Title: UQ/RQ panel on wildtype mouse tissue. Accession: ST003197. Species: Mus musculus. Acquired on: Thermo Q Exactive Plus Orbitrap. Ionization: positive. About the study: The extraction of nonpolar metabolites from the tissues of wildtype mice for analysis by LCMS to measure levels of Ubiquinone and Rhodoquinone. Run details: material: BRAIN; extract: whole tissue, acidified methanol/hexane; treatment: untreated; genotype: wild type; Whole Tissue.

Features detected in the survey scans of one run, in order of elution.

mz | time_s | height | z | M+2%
631.625 | 99 | 2.5e4 | - | -
851.543 | 99 | 2.7e4 | - | -
765.059 | 99 | 2.6e4 | - | -
848.564 | 100 | 4.4e4 | - | -
912.520 | 100 | 3.5e4 | - | -
773.430 | 100 | 3.5e4 | - | -
855.570 | 100 | 2.9e4 | - | -
760.058 | 100 | 2.4e4 | - | -
861.494 | 100 | 7.6e4 | - | -
765.547 | 100 | 2.9e4 | - | -
873.789 | 100 | 3.5e4 | - | -
901.803 | 100 | 3.4e4 | - | -
784.043 | 100 | 3.5e4 | - | -
912.537 | 100 | 4.0e4 | 1 | 48
899.791 | 100 | 3.6e4 | - | -
810.062 | 100 | 3.2e4 | - | -
849.558 | 100 | 2.9e4 | - | -
789.041 | 100 | 2.9e4 | - | -
818.538 | 100 | 6.0e4 | - | -
773.573 | 100 | 3.9e4 | - | -
859.771 | 101 | 4.4e4 | - | -
908.525 | 101 | 2.8e4 | - | -
621.440 | 101 | 5.4e4 | - | -
669.420 | 101 | 5.1e4 | - | -
730.435 | 101 | 3.7e4 | - | -
854.559 | 101 | 4.0e4 | - | -
607.391 | 101 | 2.6e4 | - | -
820.531 | 101 | 9.1e4 | - | -
801.554 | 101 | 5.1e4 | - | -
824.565 | 101 | 4.6e4 | - | -
882.499 | 101 | 3.8e4 | - | -
879.570 | 101 | 3.4e4 | - | -
773.064 | 101 | 3.3e4 | - | -
881.516 | 101 | 2.8e4 | - | -
883.523 | 101 | 2.4e4 | - | -
804.562 | 101 | 9.0e4 | - | -
780.050 | 101 | 5.7e4 | - | -
850.555 | 101 | 5.6e4 | - | -
773.583 | 101 | 5.1e4 | - | -
759.063 | 101 | 4.6e4 | - | -
880.525 | 101 | 4.3e4 | - | -
784.049 | 101 | 3.6e4 | 1 | -
776.054 | 101 | 3.6e4 | - | -
810.077 | 101 | 3.1e4 | - | -
864.533 | 101 | 3.1e4 | - | -
809.073 | 101 | 3.0e4 | - | -
883.517 | 101 | 2.5e4 | - | -
944.494 | 101 | 2.5e4 | - | -
648.442 | 101 | 2.4e4 | - | -
910.539 | 102 | 6.5e4 | 1 | -
818.530 | 102 | 6.5e4 | - | -
902.586 | 102 | 6.4e4 | 1 | -
878.585 | 102 | 5.5e4 | - | -
788.051 | 102 | 5.0e4 | - | -
896.551 | 102 | 3.6e4 | - | -
826.581 | 102 | 3.4e4 | - | -
870.542 | 102 | 3.3e4 | - | -
906.516 | 102 | 3.2e4 | - | -
740.524 | 102 | 3.2e4 | - | -
813.052 | 102 | 3.1e4 | - | -
813.553 | 102 | 8.5e4 | - | -
816.562 | 102 | 6.8e4 | - | -
862.512 | 102 | 6.0e4 | - | -
822.545 | 102 | 5.9e4 | 1 | -
847.545 | 102 | 4.5e4 | - | -
877.566 | 102 | 3.6e4 | - | -
934.527 | 102 | 2.7e4 | 1 | -
775.544 | 102 | 7.5e4 | - | -
821.536 | 102 | 6.4e4 | - | -
781.056 | 102 | 3.5e4 | - | -
810.061 | 102 | 3.4e4 | - | -
825.554 | 102 | 3.1e4 | - | -
798.061 | 102 | 2.4e4 | - | -
866.516 | 102 | 3.1e4 | 1 | -
848.556 | 102 | 6.2e4 | - | -
842.564 | 102 | 3.4e4 | - | -
871.539 | 102 | 2.7e4 | - | -
839.532 | 102 | 9.2e4 | - | -
880.529 | 102 | 4.4e4 | - | -
749.533 | 102 | 3.5e4 | - | -
796.058 | 102 | 3.4e4 | - | -
814.047 | 102 | 2.5e4 | - | -
886.540 | 102 | 4.3e4 | - | -
819.535 | 102 | 3.8e4 | - | -
842.578 | 102 | 3.4e4 | - | -
912.532 | 102 | 3.3e4 | - | -
805.557 | 103 | 5.4e4 | - | -
797.063 | 103 | 3.6e4 | - | -
850.561 | 103 | 4.8e4 | - | -
881.496 | 103 | 3.4e4 | - | -
630.620 | 103 | 2.7e4 | - | -
772.069 | 103 | 5.6e4 | - | -
886.542 | 103 | 3.8e4 | - | -
863.528 | 103 | 2.5e4 | - | -
902.571 | 104 | 5.1e4 | - | -
877.558 | 104 | 3.0e4 | - | -
842.563 | 105 | 3.0e4 | - | -
773.581 | 105 | 4.0e4 | - | -
902.587 | 105 | 4.0e4 | - | -
760.359 | 105 | 4.8e4 | - | -
748.581 | 106 | 6.2e4 | - | -
734.353 | 106 | 3.3e4 | - | -
817.569 | 106 | 3.1e4 | - | -
818.531 | 106 | 4.7e4 | - | -
886.531 | 106 | 3.3e4 | - | -
872.551 | 106 | 2.6e4 | - | -
760.216 | 106 | 2.6e4 | - | -
775.556 | 107 | 6.6e4 | - | -
850.549 | 107 | 4.4e4 | - | -
848.553 | 107 | 3.7e4 | - | -
862.506 | 107 | 3.6e4 | - | -
821.539 | 107 | 2.7e4 | - | -
912.545 | 107 | 2.6e4 | - | -
805.553 | 107 | 3.5e4 | - | -
878.562 | 107 | 2.8e4 | - | -
749.536 | 107 | 2.5e4 | - | -
760.876 | 108 | 6.0e4 | - | -
760.809 | 108 | 3.9e4 | - | -
740.527 | 108 | 3.1e4 | - | -
738.562 | 108 | 2.8e4 | - | -
839.532 | 108 | 8.6e4 | - | -
889.578 | 108 | 4.6e4 | - | -
842.586 | 108 | 2.8e4 | - | -
851.543 | 108 | 2.5e4 | - | -
740.522 | 108 | 3.1e4 | 1 | -
850.560 | 108 | 4.1e4 | - | -
738.576 | 109 | 3.1e4 | - | -
862.525 | 109 | 2.8e4 | - | -
902.565 | 109 | 2.8e4 | - | -
842.566 | 109 | 2.9e4 | - | -
873.637 | 110 | 3.7e4 | - | -
760.876 | 110 | 6.6e4 | - | -
764.597 | 110 | 6.6e4 | - | -
858.764 | 110 | 4.3e4 | - | -
880.500 | 110 | 3.7e4 | - | -
760.810 | 110 | 4.2e4 | 1 | -
817.562 | 110 | 2.8e4 | - | -
886.540 | 110 | 3.2e4 | - | -
764.598 | 111 | 6.3e4 | - | -
861.626 | 111 | 4.4e4 | - | -
852.499 | 111 | 4.0e4 | - | -
760.215 | 111 | 3.3e4 | - | -
839.558 | 111 | 7.3e4 | - | -
600.515 | 111 | 2.9e4 | - | -
773.444 | 111 | 3.4e4 | - | -
880.514 | 111 | 3.3e4 | - | -
630.620 | 111 | 2.7e4 | - | -
858.740 | 112 | 4.6e4 | - | -
828.544 | 112 | 3.6e4 | - | -
879.728 | 112 | 3.3e4 | - | -
773.589 | 112 | 3.3e4 | - | -
886.544 | 112 | 3.2e4 | - | -
863.519 | 112 | 2.7e4 | - | -
858.763 | 112 | 4.6e4 | - | -
775.581 | 113 | 5.6e4 | - | -
669.420 | 113 | 3.6e4 | - | -
749.546 | 113 | 2.7e4 | - | -
850.548 | 113 | 5.0e4 | - | -
878.544 | 113 | 2.4e4 | - | -
748.580 | 113 | 7.1e4 | - | -
776.266 | 113 | 2.6e4 | - | -
823.547 | 113 | 2.8e4 | - | -
862.518 | 113 | 3.4e4 | - | -
760.876 | 114 | 8.1e4 | - | -
775.558 | 114 | 7.3e4 | - | -
818.543 | 114 | 4.0e4 | - | -
851.544 | 114 | 2.7e4 | - | -
863.511 | 114 | 2.5e4 | - | -
886.541 | 114 | 3.9e4 | - | -
748.596 | 114 | 7.6e4 | - | -
848.549 | 114 | 3.0e4 | - | -
872.550 | 114 | 2.9e4 | - | -
600.509 | 114 | 3.5e4 | - | -
858.742 | 115 | 5.7e4 | - | -
842.566 | 115 | 2.6e4 | - | -
760.215 | 115 | 3.1e4 | - | -
764.597 | 115 | 7.2e4 | - | -
818.518 | 115 | 3.9e4 | - | -
901.806 | 115 | 2.4e4 | - | -
760.810 | 115 | 5.5e4 | - | -
852.498 | 115 | 3.4e4 | - | -
874.642 | 115 | 3.2e4 | - | -
600.504 | 115 | 2.6e4 | - | -
625.394 | 116 | 3.4e4 | - | -
877.543 | 116 | 2.7e4 | - | -
839.558 | 116 | 7.6e4 | - | -
775.571 | 116 | 6.9e4 | - | -
748.581 | 116 | 6.8e4 | - | -
749.546 | 116 | 3.0e4 | - | -
817.566 | 116 | 2.7e4 | - | -
902.554 | 116 | 2.5e4 | - | -
828.544 | 116 | 3.7e4 | - | -
858.747 | 116 | 6.3e4 | - | -
885.791 | 116 | 3.7e4 | - | -
816.568 | 117 | 6.3e4 | - | -
729.422 | 117 | 5.5e4 | - | -
669.420 | 117 | 3.5e4 | - | -
713.443 | 117 | 2.8e4 | - | -
686.398 | 117 | 2.8e4 | - | -
821.559 | 117 | 2.5e4 | - | -
